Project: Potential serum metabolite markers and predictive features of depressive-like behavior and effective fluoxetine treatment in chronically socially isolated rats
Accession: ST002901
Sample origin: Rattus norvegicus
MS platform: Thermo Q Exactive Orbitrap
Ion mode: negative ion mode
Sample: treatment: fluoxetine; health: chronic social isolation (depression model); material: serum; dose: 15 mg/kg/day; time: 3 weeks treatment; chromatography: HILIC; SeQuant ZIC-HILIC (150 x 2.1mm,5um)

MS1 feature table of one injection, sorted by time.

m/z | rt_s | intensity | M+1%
150.0499 | 230 | 1.6e4 | -
209.0421 | 233 | 4.5e5 | 6
194.0498 | 233 | 3.8e5 | -
212.0418 | 233 | 2.9e5 | -
88.0410 | 233 | 1.8e5 | -
244.0634 | 233 | 1.7e5 | -
203.9977 | 233 | 1.2e5 | -
302.0744 | 233 | 7.0e4 | -
274.0740 | 233 | 6.0e4 | -
248.9218 | 233 | 4.8e4 | -
243.0671 | 233 | 3.6e4 | -
196.0459 | 233 | 2.1e4 | -
150.0362 | 233 | 1.5e4 | -
265.0677 | 236 | 4.7e5 | -
277.0735 | 236 | 2.3e5 | 9
124.9853 | 236 | 2.3e5 | -
202.0728 | 236 | 1.1e5 | -
307.0841 | 236 | 9.9e4 | -
248.0775 | 236 | 7.2e4 | -
204.0881 | 236 | 6.6e4 | -
214.8806 | 236 | 4.9e4 | -
306.0878 | 236 | 3.3e4 | -
149.0351 | 236 | 3.3e4 | -
62.0007 | 236 | 3.2e4 | -
251.0523 | 236 | 3.2e4 | -
330.0765 | 236 | 3.1e4 | -
159.8879 | 236 | 2.8e4 | -
173.0271 | 236 | 2.2e4 | -
140.0364 | 236 | 1.7e4 | -
88.0046 | 236 | 1.6e4 | -
298.0777 | 236 | 1.5e4 | -
480.1724 | 236 | 1.1e4 | -
309.1740 | 236 | 9.0e3 | -
216.0565 | 239 | 3.6e5 | -
246.0667 | 239 | 3.1e5 | 8
347.0838 | 239 | 2.1e5 | -
245.0475 | 239 | 1.6e5 | 9
85.0299 | 239 | 9.9e4 | -
210.0262 | 239 | 5.2e4 | -
276.0770 | 239 | 5.2e4 | -
321.1014 | 239 | 5.0e4 | -
275.0579 | 239 | 4.8e4 | -
305.0683 | 239 | 4.6e4 | -
160.0414 | 239 | 4.1e4 | -
408.1509 | 239 | 4.0e4 | -
297.0613 | 239 | 3.8e4 | -
162.9410 | 239 | 3.7e4 | -
244.0511 | 239 | 3.3e4 | -
261.0785 | 239 | 3.2e4 | -
221.0783 | 239 | 3.1e4 | -
124.0086 | 239 | 3.1e4 | -
637.3963 | 239 | 3.0e4 | -
360.0571 | 239 | 2.9e4 | -
258.0616 | 239 | 2.8e4 | -
61.9826 | 239 | 2.6e4 | -
167.0237 | 239 | 2.5e4 | -
165.9067 | 239 | 1.8e4 | -
147.0250 | 239 | 1.8e4 | -
94.0056 | 239 | 1.7e4 | -
253.0192 | 239 | 1.3e4 | -
267.0816 | 239 | 1.3e4 | -
239.9975 | 243 | 2.8e5 | -
233.0841 | 243 | 1.3e5 | -
286.1408 | 243 | 8.5e4 | -
137.0368 | 243 | 5.8e4 | -
277.0558 | 243 | 5.5e4 | -
312.0571 | 243 | 4.4e4 | -
291.0892 | 243 | 3.1e4 | -
279.0267 | 243 | 2.2e4 | -
358.0777 | 243 | 2.1e4 | -
857.5187 | 243 | 2.0e4 | -
232.0080 | 243 | 1.7e4 | -
251.0038 | 243 | 1.4e4 | -
381.0764 | 243 | 1.2e4 | -
241.8993 | 246 | 2.5e5 | -
62.9852 | 246 | 1.2e5 | -
115.9220 | 246 | 1.1e5 | -
243.8993 | 246 | 1.0e5 | -
161.9147 | 246 | 7.6e4 | -
89.0042 | 246 | 7.1e4 | -
242.0343 | 246 | 6.3e4 | -
225.0444 | 246 | 4.9e4 | -
250.0756 | 246 | 4.8e4 | -
157.0151 | 246 | 4.8e4 | -
372.1773 | 246 | 2.7e4 | -
260.0022 | 246 | 2.3e4 | -
368.0596 | 246 | 1.8e4 | -
255.9922 | 246 | 1.5e4 | -
323.0596 | 246 | 1.4e4 | -
191.9946 | 246 | 1.2e4 | -
117.9300 | 246 | 1.1e4 | -
145.9248 | 246 | 9.8e3 | -
103.0411 | 249 | 5.0e5 | -
257.0337 | 249 | 1.1e5 | -
583.2668 | 249 | 6.3e4 | 29
306.1014 | 249 | 6.1e4 | -
136.8927 | 249 | 3.8e4 | -
181.9960 | 249 | 3.7e4 | -
381.0999 | 249 | 2.6e4 | -
217.0598 | 249 | 1.8e4 | -
445.1898 | 249 | 1.6e4 | -
69.0345 | 249 | 1.1e4 | -
165.0210 | 249 | 9.3e3 | -
303.0533 | 249 | 8.8e3 | -
220.0467 | 252 | 1.3e5 | -
135.0464 | 252 | 1.3e5 | -
241.9768 | 252 | 9.2e4 | -
132.0466 | 252 | 8.2e4 | -
296.9797 | 252 | 3.7e4 | -
89.0426 | 252 | 3.0e4 | -
375.0866 | 252 | 2.6e4 | -
172.0624 | 252 | 2.2e4 | -
182.9976 | 252 | 1.5e4 | -
151.0080 | 255 | 1.1e5 | -
179.0357 | 255 | 1.1e5 | -
609.3648 | 255 | 5.3e4 | -
166.0518 | 255 | 2.6e4 | -
215.0681 | 255 | 2.0e4 | -
130.0238 | 255 | 1.6e4 | -
380.1745 | 255 | 1.4e4 | -
113.9901 | 255 | 1.2e4 | -
185.0229 | 259 | 2.0e5 | -
187.0200 | 259 | 6.3e4 | -
173.9874 | 259 | 3.0e4 | -
512.2682 | 262 | 4.6e5 | 29
145.0782 | 262 | 1.4e5 | -
251.0862 | 262 | 6.7e4 | -
303.0720 | 262 | 5.4e4 | -
716.2792 | 262 | 4.4e4 | -
142.0520 | 262 | 3.8e4 | -
304.0860 | 262 | 3.4e4 | -
391.2257 | 262 | 2.1e4 | -
314.0814 | 262 | 1.8e4 | -
126.0208 | 262 | 1.6e4 | -
140.0113 | 265 | 2.6e5 | -
183.0167 | 265 | 8.2e4 | -
155.0031 | 265 | 7.8e4 | -
215.0428 | 265 | 7.3e4 | -
172.0373 | 265 | 5.4e4 | -
297.1190 | 265 | 4.4e4 | -
231.0988 | 265 | 4.2e4 | -
273.0421 | 265 | 3.8e4 | -
112.0165 | 265 | 3.2e4 | -
398.1009 | 265 | 2.8e4 | -
218.9970 | 265 | 2.7e4 | -
733.2812 | 265 | 2.6e4 | -
405.2131 | 265 | 2.3e4 | -
400.0982 | 265 | 9.2e3 | -
227.9976 | 269 | 2.6e5 | 8
711.3001 | 269 | 2.1e5 | 39
176.0572 | 269 | 1.5e5 | -
335.1347 | 269 | 9.9e4 | 18
225.9856 | 269 | 9.2e4 | -
390.0676 | 269 | 7.2e4 | -
246.0077 | 269 | 5.4e4 | -
725.2791 | 269 | 4.9e4 | -
429.9901 | 269 | 4.4e4 | -
377.1455 | 269 | 4.3e4 | -
151.0410 | 269 | 3.9e4 | -
677.1062 | 269 | 3.2e4 | -
503.1043 | 269 | 2.4e4 | -
270.1095 | 269 | 1.9e4 | -
236.0963 | 269 | 1.8e4 | -
287.0441 | 269 | 1.5e4 | -
303.0180 | 272 | 4.0e4 | -
441.0070 | 272 | 3.4e4 | -
227.0237 | 272 | 3.2e4 | -
80.9652 | 272 | 2.7e4 | -
540.0813 | 275 | 4.7e5 | 25
157.0153 | 275 | 7.9e4 | -
548.1437 | 275 | 6.7e4 | -
279.9896 | 275 | 5.1e4 | -
718.5195 | 275 | 4.6e4 | -
389.0660 | 275 | 3.2e4 | -
229.0487 | 275 | 3.0e4 | -
483.1188 | 275 | 3.0e4 | -
167.8376 | 275 | 1.9e4 | -
448.9888 | 275 | 1.9e4 | -
195.0338 | 275 | 1.8e4 | -
132.9014 | 275 | 1.7e4 | -
181.0186 | 275 | 1.6e4 | -
212.0136 | 279 | 3.7e5 | -
132.0466 | 279 | 3.6e5 | -
212.0113 | 279 | 3.1e5 | -
134.8959 | 279 | 2.8e5 | -
79.9568 | 279 | 2.2e5 | -
496.2735 | 279 | 1.6e5 | 30
212.0166 | 279 | 1.6e5 | -
160.8430 | 279 | 1.2e5 | -
89.0029 | 279 | 9.6e4 | -
162.8401 | 279 | 9.2e4 | -
211.9873 | 279 | 8.7e4 | -
211.9198 | 279 | 8.6e4 | -
80.9656 | 279 | 8.5e4 | -
212.0843 | 279 | 7.6e4 | -
136.8928 | 279 | 7.0e4 | -
205.0721 | 279 | 6.3e4 | -
709.2840 | 279 | 6.3e4 | -
79.9551 | 279 | 6.2e4 | -
327.0444 | 279 | 5.9e4 | -
74.6776 | 279 | 5.7e4 | -
470.0696 | 279 | 5.3e4 | -
212.0227 | 279 | 5.2e4 | -
187.8617 | 279 | 3.1e4 | -
491.0799 | 279 | 3.1e4 | -
409.0232 | 279 | 3.0e4 | -
360.0393 | 279 | 2.8e4 | -
885.0830 | 279 | 2.6e4 | -
398.9357 | 279 | 2.6e4 | -
692.1095 | 279 | 2.5e4 | -
169.8350 | 279 | 2.1e4 | -
179.8833 | 279 | 1.7e4 | -
618.2226 | 279 | 1.6e4 | -
101.9348 | 279 | 1.3e4 | -
655.0483 | 282 | 5.2e5 | 26
229.9766 | 282 | 3.8e5 | 9
213.0021 | 282 | 2.8e5 | -
388.0344 | 282 | 2.6e5 | 17
79.9571 | 282 | 2.2e5 | -
638.0212 | 282 | 1.4e5 | 32
345.0550 | 282 | 8.5e4 | -
504.9684 | 282 | 3.0e4 | -
164.8369 | 282 | 2.6e4 | -
541.1603 | 282 | 2.5e4 | -
74.6765 | 282 | 2.0e4 | -
131.0386 | 282 | 2.0e4 | -
498.1007 | 282 | 1.9e4 | -
185.1189 | 282 | 1.3e4 | -
152.0363 | 285 | 4.6e4 | -
445.0011 | 285 | 4.6e4 | -
108.0467 | 285 | 4.1e4 | -
257.0489 | 285 | 3.6e4 | -
350.0450 | 285 | 3.3e4 | -
115.0162 | 285 | 2.3e4 | -
660.0043 | 285 | 2.0e4 | -
150.0207 | 285 | 1.9e4 | -
563.0546 | 289 | 4.9e5 | 27
137.0368 | 289 | 3.0e5 | -
446.9935 | 289 | 2.9e5 | 16
677.0302 | 289 | 5.5e4 | -
431.0766 | 289 | 4.6e4 | -
202.0414 | 289 | 4.4e4 | -
462.9677 | 289 | 3.2e4 | -
278.0699 | 289 | 2.8e4 | -
93.0466 | 289 | 2.5e4 | -
89.0463 | 289 | 2.5e4 | -
512.0831 | 289 | 2.0e4 | -
387.0505 | 292 | 5.1e4 | -
269.9609 | 292 | 3.6e4 | -
206.0135 | 292 | 3.4e4 | -
134.0485 | 295 | 2.8e5 | -
203.0375 | 295 | 1.5e5 | 9
299.0771 | 295 | 9.5e4 | -
173.0575 | 295 | 7.5e4 | -
296.9797 | 295 | 6.7e4 | -
199.0386 | 295 | 6.5e4 | -
209.0674 | 295 | 5.5e4 | -
294.1016 | 295 | 5.3e4 | -
410.0162 | 295 | 5.0e4 | -
445.1900 | 295 | 3.6e4 | -
554.3154 | 295 | 2.9e4 | -
246.9916 | 295 | 2.9e4 | -
93.0100 | 295 | 2.9e4 | -
253.0928 | 295 | 1.9e4 | -
306.1016 | 295 | 1.3e4 | -
218.0674 | 298 | 1.8e5 | -
254.9711 | 298 | 8.8e4 | -
293.1243 | 298 | 2.4e4 | -
277.0827 | 298 | 2.0e4 | -
146.9842 | 298 | 1.3e4 | -
130.0521 | 302 | 6.9e4 | -
386.0660 | 302 | 1.9e4 | -
531.8540 | 302 | 1.8e4 | -
195.0516 | 305 | 2.0e5 | -
131.0361 | 305 | 7.9e4 | -
176.0184 | 305 | 7.4e4 | -
63.7466 | 305 | 5.8e4 | -
146.9671 | 305 | 5.5e4 | -
553.3011 | 305 | 3.2e4 | -
259.0181 | 305 | 2.9e4 | -
263.0580 | 305 | 2.5e4 | -
303.0332 | 305 | 9.4e3 | -
86.0001 | 308 | 3.2e5 | -
122.9771 | 308 | 2.5e5 | -
185.0229 | 308 | 2.5e5 | 8
239.0774 | 308 | 9.2e4 | -
323.0707 | 308 | 7.7e4 | -
205.0722 | 308 | 7.1e4 | -
260.0020 | 308 | 5.3e4 | -
188.0030 | 308 | 4.4e4 | -
212.0418 | 308 | 4.3e4 | -
93.0100 | 308 | 3.9e4 | -
248.0776 | 308 | 3.0e4 | -
373.0388 | 308 | 2.5e4 | -
255.0721 | 308 | 2.2e4 | -
127.0525 | 308 | 2.0e4 | -
254.8747 | 308 | 2.0e4 | -
378.1590 | 308 | 1.9e4 | -
232.9926 | 308 | 1.6e4 | -
173.0076 | 308 | 1.6e4 | -
233.0283 | 308 | 1.4e4 | -
305.0604 | 308 | 1.2e4 | -
232.0073 | 308 | 1.1e4 | -
335.1095 | 312 | 3.9e5 | 13
351.1043 | 312 | 1.7e5 | -
421.1100 | 312 | 1.3e5 | -
458.0876 | 312 | 1.1e5 | -
250.0682 | 312 | 7.3e4 | -
89.0167 | 312 | 4.7e4 | -
365.1200 | 312 | 4.3e4 | -
204.0518 | 312 | 3.1e4 | -
234.0671 | 312 | 2.9e4 | -
155.0472 | 312 | 2.6e4 | -
197.0073 | 312 | 2.4e4 | -
325.0961 | 312 | 2.1e4 | -
204.0705 | 312 | 2.0e4 | -
156.0313 | 312 | 1.8e4 | -
168.9822 | 312 | 1.8e4 | -
220.9766 | 312 | 1.6e4 | -
347.1345 | 312 | 1.4e4 | -
243.0445 | 312 | 1.4e4 | -
92.0076 | 312 | 1.3e4 | -
201.8029 | 312 | 1.3e4 | -
98.9078 | 312 | 1.3e4 | -
92.9754 | 312 | 1.2e4 | -
274.9501 | 312 | 1.2e4 | -
245.1143 | 315 | 4.3e5 | 9
117.0207 | 315 | 3.8e5 | -
159.0253 | 315 | 2.5e5 | -
219.0684 | 315 | 2.1e5 | 10
113.0258 | 315 | 2.0e5 | -
157.0153 | 315 | 1.7e5 | -
211.0829 | 315 | 1.6e5 | -
235.0633 | 315 | 1.2e5 | -
163.0622 | 315 | 1.1e5 | -
89.0473 | 315 | 1.0e5 | -
132.0314 | 315 | 1.0e5 | -
83.0255 | 315 | 9.9e4 | -
251.0945 | 315 | 8.2e4 | -
305.0335 | 315 | 5.8e4 | -
145.0629 | 315 | 5.3e4 | -
119.9482 | 315 | 4.8e4 | -
180.8795 | 315 | 4.7e4 | -
305.0683 | 315 | 4.4e4 | -
265.0829 | 315 | 4.2e4 | -
125.0732 | 315 | 3.8e4 | -
172.0083 | 315 | 3.7e4 | -
223.0496 | 315 | 3.5e4 | -
190.0728 | 315 | 3.0e4 | -
146.0292 | 315 | 2.6e4 | -
105.0240 | 315 | 2.6e4 | -
133.0152 | 315 | 2.6e4 | -
380.1746 | 315 | 2.6e4 | -
162.9790 | 315 | 2.4e4 | -
69.0345 | 315 | 2.2e4 | -
417.1767 | 315 | 2.2e4 | -
249.0791 | 315 | 2.1e4 | -
96.9611 | 315 | 2.1e4 | -
89.0070 | 315 | 2.0e4 | -
272.0502 | 315 | 1.9e4 | -
143.0837 | 315 | 1.7e4 | -
118.0061 | 315 | 1.6e4 | -
232.9836 | 315 | 1.4e4 | -
339.0541 | 315 | 1.2e4 | -
232.0829 | 315 | 9.5e3 | -
164.9758 | 315 | 7.8e3 | -
185.0132 | 318 | 4.5e5 | 5
115.0050 | 318 | 3.2e5 | -
411.1076 | 318 | 8.4e4 | 23
188.9503 | 318 | 8.1e4 | -
351.0567 | 318 | 7.9e4 | 11
201.0542 | 318 | 5.7e4 | -
218.0722 | 318 | 4.9e4 | -
337.0387 | 318 | 4.2e4 | -
421.1360 | 318 | 3.6e4 | -
323.0595 | 318 | 3.5e4 | -
438.1264 | 318 | 3.4e4 | -
92.9286 | 318 | 3.1e4 | -
234.0079 | 318 | 2.9e4 | -
105.0168 | 318 | 2.6e4 | -
122.0009 | 318 | 2.4e4 | -
255.0886 | 318 | 2.2e4 | -
165.9068 | 318 | 1.9e4 | -
297.0614 | 318 | 1.9e4 | -
124.9727 | 318 | 1.8e4 | -
110.0009 | 318 | 1.7e4 | -
191.0569 | 318 | 1.3e4 | -
201.0388 | 318 | 1.2e4 | -
89.0018 | 322 | 6.6e4 | -
175.0177 | 322 | 3.8e4 | -
165.0776 | 322 | 2.9e4 | -
94.9258 | 322 | 2.3e4 | -
195.0339 | 322 | 2.1e4 | -
102.9579 | 322 | 1.6e4 | -
187.0983 | 322 | 1.6e4 | -
196.0551 | 322 | 1.5e4 | -
189.8588 | 322 | 1.4e4 | -
189.9504 | 322 | 1.1e4 | -
377.1453 | 322 | 9.4e3 | -
113.9902 | 322 | 9.4e3 | -
